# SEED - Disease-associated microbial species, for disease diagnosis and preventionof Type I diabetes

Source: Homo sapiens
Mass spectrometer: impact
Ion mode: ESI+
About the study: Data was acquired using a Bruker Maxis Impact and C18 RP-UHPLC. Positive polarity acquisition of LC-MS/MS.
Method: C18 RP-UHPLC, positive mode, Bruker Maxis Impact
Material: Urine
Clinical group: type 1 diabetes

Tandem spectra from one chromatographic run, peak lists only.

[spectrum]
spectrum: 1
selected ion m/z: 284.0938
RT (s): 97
91.0544 = 100%, 123.0537 = 65%, 151.0485 = 71%, 152.0327 = 60%, 160.0289 = 48%, 203.0354 = 45%,
236.0582 = 51%, 259.0761 = 48%, 270.0751 = 66%, 277.0870 = 77%

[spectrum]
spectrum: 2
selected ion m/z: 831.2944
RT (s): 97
259.0771 = 17%, 265.1201 = 11%, 277.0873 = 38%, 312.0731 = 8%, 344.1304 = 21%, 435.1243 = 24%,
479.2001 = 20%, 523.1907 = 16%, 567.1804 = 100%, 568.1835 = 31%

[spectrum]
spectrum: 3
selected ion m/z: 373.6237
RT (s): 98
91.0550 = 88%, 105.0348 = 22%, 130.0504 = 38%, 142.0166 = 18%, 147.0764 = 23%, 203.0354 = 29%,
221.0441 = 22%, 259.0752 = 74%, 277.0872 = 100%, 278.0846 = 22%

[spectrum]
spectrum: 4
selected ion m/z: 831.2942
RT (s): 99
259.0765 = 14%, 265.1197 = 16%, 277.0870 = 37%, 344.1306 = 23%, 435.1246 = 17%, 479.2001 = 17%,
523.1910 = 19%, 524.1924 = 7%, 567.1813 = 100%, 568.1844 = 30%

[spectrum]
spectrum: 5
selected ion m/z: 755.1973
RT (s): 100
259.0772 = 48%, 277.0875 = 100%, 287.1024 = 22%, 339.0886 = 26%, 344.1293 = 29%, 479.2018 = 20%,
491.0827 = 25%, 523.1904 = 19%, 567.1812 = 90%, 568.1837 = 29%

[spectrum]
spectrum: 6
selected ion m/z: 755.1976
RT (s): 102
259.0769 = 49%, 277.0877 = 100%, 287.1024 = 30%, 339.0883 = 25%, 344.1310 = 29%, 479.2012 = 24%,
491.0849 = 29%, 509.0930 = 24%, 567.1823 = 98%, 568.1846 = 33%

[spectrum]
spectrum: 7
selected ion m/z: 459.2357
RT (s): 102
91.0546 = 33%, 92.0592 = 5%, 119.0861 = 95%, 120.0877 = 9%, 130.0498 = 4%, 136.1124 = 100%,
137.1158 = 8%, 236.0235 = 4%, 254.0356 = 7%, 287.1036 = 12%

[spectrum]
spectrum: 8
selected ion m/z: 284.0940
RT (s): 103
91.0555 = 100%, 124.0074 = 20%, 130.0502 = 24%, 142.0179 = 45%, 160.0289 = 31%, 203.0353 = 23%,
221.0453 = 31%, 236.0609 = 21%, 259.0767 = 43%, 277.0872 = 55%

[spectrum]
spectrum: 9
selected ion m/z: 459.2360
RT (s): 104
91.0556 = 44%, 92.0595 = 4%, 119.0858 = 100%, 120.0902 = 10%, 130.0510 = 3%, 136.1125 = 95%,
137.1162 = 8%, 280.1572 = 5%, 287.1005 = 10%, 303.0686 = 3%

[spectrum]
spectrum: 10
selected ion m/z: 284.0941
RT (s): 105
91.0551 = 100%, 124.0081 = 18%, 142.0178 = 50%, 160.0290 = 33%, 203.0359 = 38%, 218.0494 = 16%,
221.0471 = 28%, 236.0607 = 23%, 259.0771 = 44%, 277.0872 = 63%

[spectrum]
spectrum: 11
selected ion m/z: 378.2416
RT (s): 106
91.0553 = 76%, 93.0696 = 12%, 114.0667 = 14%, 119.0864 = 100%, 130.0498 = 50%, 136.1132 = 79%,
147.0776 = 32%, 226.1061 = 11%, 234.0219 = 17%, 243.1326 = 13%

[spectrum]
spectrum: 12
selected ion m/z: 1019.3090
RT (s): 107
277.0869 = 8%, 287.1028 = 10%, 479.2021 = 8%, 491.0844 = 15%, 509.0948 = 13%, 523.1900 = 9%,
567.1810 = 100%, 568.1849 = 30%, 755.1975 = 18%, 756.2006 = 7%
